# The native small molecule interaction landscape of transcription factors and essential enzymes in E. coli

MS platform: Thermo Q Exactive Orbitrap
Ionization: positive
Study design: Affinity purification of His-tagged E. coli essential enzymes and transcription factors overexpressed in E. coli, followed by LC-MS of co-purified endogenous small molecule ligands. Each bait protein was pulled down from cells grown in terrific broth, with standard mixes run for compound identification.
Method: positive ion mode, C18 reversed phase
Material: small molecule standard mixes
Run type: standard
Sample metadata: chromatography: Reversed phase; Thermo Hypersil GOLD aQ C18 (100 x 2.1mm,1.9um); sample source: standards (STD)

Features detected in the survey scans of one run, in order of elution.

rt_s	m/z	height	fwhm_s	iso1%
166	275.048	1.0e6	4	14
166	188.071	8.6e5	4	10
166	205.097	8.4e5	5	14
166	319.038	8.0e5	5	14
166	289.077	6.3e5	5	13
166	321.103	5.9e5	4	16
166	331.060	5.4e5	5	-
166	159.092	4.8e5	4	-
166	547.128	4.6e5	4	-
167	304.118	2.6e6	5	17
167	286.108	9.7e5	5	16
170	364.905	5.7e5	5	13
170	236.985	4.0e5	5	-
171	269.011	3.5e6	5	11
171	218.974	1.8e6	5	9
171	382.915	1.4e6	5	16
171	251.000	8.1e5	5	10
171	232.990	6.8e5	5	10
171	283.027	6.3e5	5	11
171	239.023	6.0e5	5	-
171	282.990	6.0e5	5	10
171	257.060	4.6e5	5	-
171	371.095	4.2e5	4	-
173	155.070	1.4e7	5	10
173	254.995	1.8e6	5	9
173	243.045	9.1e5	5	11
173	233.060	4.8e5	5	-
173	247.076	4.7e5	5	-
174	278.889	5.5e5	108	-
176	273.076	9.9e6	5	16
176	653.118	4.0e6	5	31
176	667.133	2.5e6	5	31
176	581.187	2.3e6	5	31
176	635.107	1.4e6	5	32
176	419.134	1.1e6	5	23
176	781.037	1.0e6	5	37
176	435.129	7.0e5	5	22
176	417.119	4.6e5	5	24
176	623.156	4.4e5	5	31
176	401.124	3.9e5	5	23
178	203.118	8.9e5	5	14
178	296.899	4.5e5	118	7
182	327.134	5.8e6	5	20
183	391.011	4.4e5	6	17
184	169.050	4.4e6	8	9
184	254.995	3.2e6	8	9
184	379.038	2.6e6	5	20
184	273.006	1.9e6	7	10
184	240.980	1.6e6	8	7
184	402.931	7.7e5	5	16
184	268.974	7.3e5	8	10
184	352.027	4.6e5	4	17
184	300.983	4.5e5	7	13
184	258.990	4.1e5	8	-
185	375.067	4.6e6	6	20
185	257.001	4.4e6	6	11
185	275.011	2.4e6	5	12
185	157.076	1.1e6	6	10
185	413.070	9.6e5	4	23
185	289.027	6.0e5	4	15
185	241.029	5.4e5	6	13
185	156.068	4.7e5	6	-
186	166.086	4.1e7	5	10
186	349.027	1.7e6	5	21
186	213.034	6.8e5	7	9
186	322.016	6.7e5	5	19
187	224.985	4.4e6	7	8
187	210.969	1.5e6	6	7
187	194.974	1.5e6	6	7
187	208.990	7.5e5	6	9
187	242.995	7.4e5	6	9
187	356.899	6.7e5	6	11
187	228.980	4.1e5	7	-
193	429.080	1.5e6	7	18
193	275.057	4.5e5	6	-
194	413.105	4.4e7	6	17
194	331.102	2.4e7	4	15
194	408.150	1.9e7	5	18
194	271.081	9.5e6	5	12
194	169.049	7.7e6	4	9
194	211.060	2.6e6	5	9
194	475.076	2.0e6	4	18
194	445.043	2.0e6	4	18
194	397.132	1.8e6	6	20
194	491.048	1.8e6	4	20
194	261.042	1.3e6	6	9
194	403.032	7.5e5	4	17
194	353.084	7.4e5	5	18
194	422.165	5.0e5	6	18
194	621.006	4.0e5	4	-
195	221.081	3.1e7	5	13
195	239.091	7.5e6	5	13
195	341.054	2.2e6	5	15
195	683.127	2.0e6	4	32
195	193.086	1.9e6	5	11
195	357.026	1.6e6	5	16
195	190.062	1.3e6	5	12
195	206.057	8.7e5	5	12
195	191.034	4.7e5	5	-
196	339.016	6.5e6	5	15
196	531.095	1.9e6	4	28
196	456.951	1.9e6	5	19
196	242.284	1.3e6	6	17
196	323.044	1.1e6	5	13
196	166.112	1.0e6	72	4
196	238.083	5.8e5	5	-
196	438.940	5.8e5	5	22
196	163.039	5.7e5	6	-
196	470.967	4.9e5	5	20
196	337.021	4.1e5	5	-
197	444.165	7.9e5	11	-
202	525.901	3.4e7	5	16
202	625.826	4.7e5	4	-
202	479.894	4.7e5	5	16
203	433.146	8.0e5	5	21
203	373.158	6.1e5	6	23
203	332.221	5.9e5	73	-
203	487.066	4.5e5	5	24
204	281.011	1.1e7	4	12
204	253.016	9.8e6	5	10
204	415.084	8.3e6	4	25
204	237.044	2.6e6	5	11
204	267.031	2.4e6	4	11
204	380.936	2.3e6	5	15
204	285.042	2.2e6	4	13
204	163.075	1.8e6	4	12
204	399.112	1.2e6	4	-
204	265.038	1.1e6	5	12
204	219.033	9.3e5	4	12
204	313.019	8.7e5	5	11
204	515.009	8.5e5	4	-
204	364.963	7.9e5	5	16
204	203.068	7.7e5	4	11
204	279.016	7.5e5	4	-
204	270.982	7.2e5	4	10
204	273.091	6.8e5	4	12
204	398.946	6.7e5	4	15
204	251.021	6.6e5	5	-
204	537.048	5.7e5	5	29
204	271.026	5.6e5	4	-
204	413.089	5.2e5	3	-
204	251.059	4.7e5	5	-
204	255.054	4.5e5	4	-
204	255.081	4.1e5	4	-
204	283.076	4.1e5	5	-
205	303.050	2.8e6	7	17
206	250.123	1.8e6	6	20
206	388.996	1.3e6	7	19
206	267.149	7.3e5	5	18
208	445.161	8.6e6	10	25
208	499.081	1.9e6	4	26
208	250.044	4.3e5	4	23
213	293.011	1.6e7	5	14
213	277.039	2.4e6	5	13
213	175.075	1.7e6	5	11
213	249.021	1.2e6	5	11
213	291.016	9.9e5	5	8
213	215.068	9.5e5	5	11
213	192.078	8.3e5	5	10
213	282.982	7.7e5	5	12
214	275.058	4.5e5	6	-
216	291.995	5.5e5	5	-
216	293.993	4.5e5	5	-
216	164.985	4.4e5	144	-
216	261.024	3.9e5	6	-
217	415.168	2.6e8	6	25
217	178.031	4.1e6	6	10
217	246.862	9.3e5	10	-
217	241.705	7.0e5	19	23
217	370.110	6.3e5	6	27
218	342.264	4.1e6	6	21
219	553.931	4.7e5	5	14
220	241.204	2.2e6	19	7
222	175.075	1.0e6	5	12
222	317.010	5.6e5	5	-
222	217.086	4.5e5	5	-
223	311.139	2.1e7	5	19
223	333.121	8.9e5	5	20
225	383.094	1.9e7	4	23
225	265.016	1.1e7	5	11
225	251.036	8.0e6	5	11
225	237.021	6.8e6	5	10
225	249.043	2.4e6	5	13
225	367.122	2.4e6	4	21
225	269.047	2.1e6	4	13
225	501.029	1.3e6	4	27
225	381.099	1.2e6	4	19
225	315.035	9.9e5	4	14
225	283.063	9.6e5	5	13
225	175.020	8.8e5	5	-
225	297.024	7.6e5	5	15
225	263.020	7.1e5	5	-
225	239.059	7.0e5	5	-
225	254.987	6.9e5	5	-
225	267.054	6.5e5	4	-
225	385.159	5.7e5	4	-
225	396.967	5.7e5	5	15
225	385.132	5.6e5	4	-
225	467.046	5.3e5	4	-
225	221.026	4.5e5	5	-
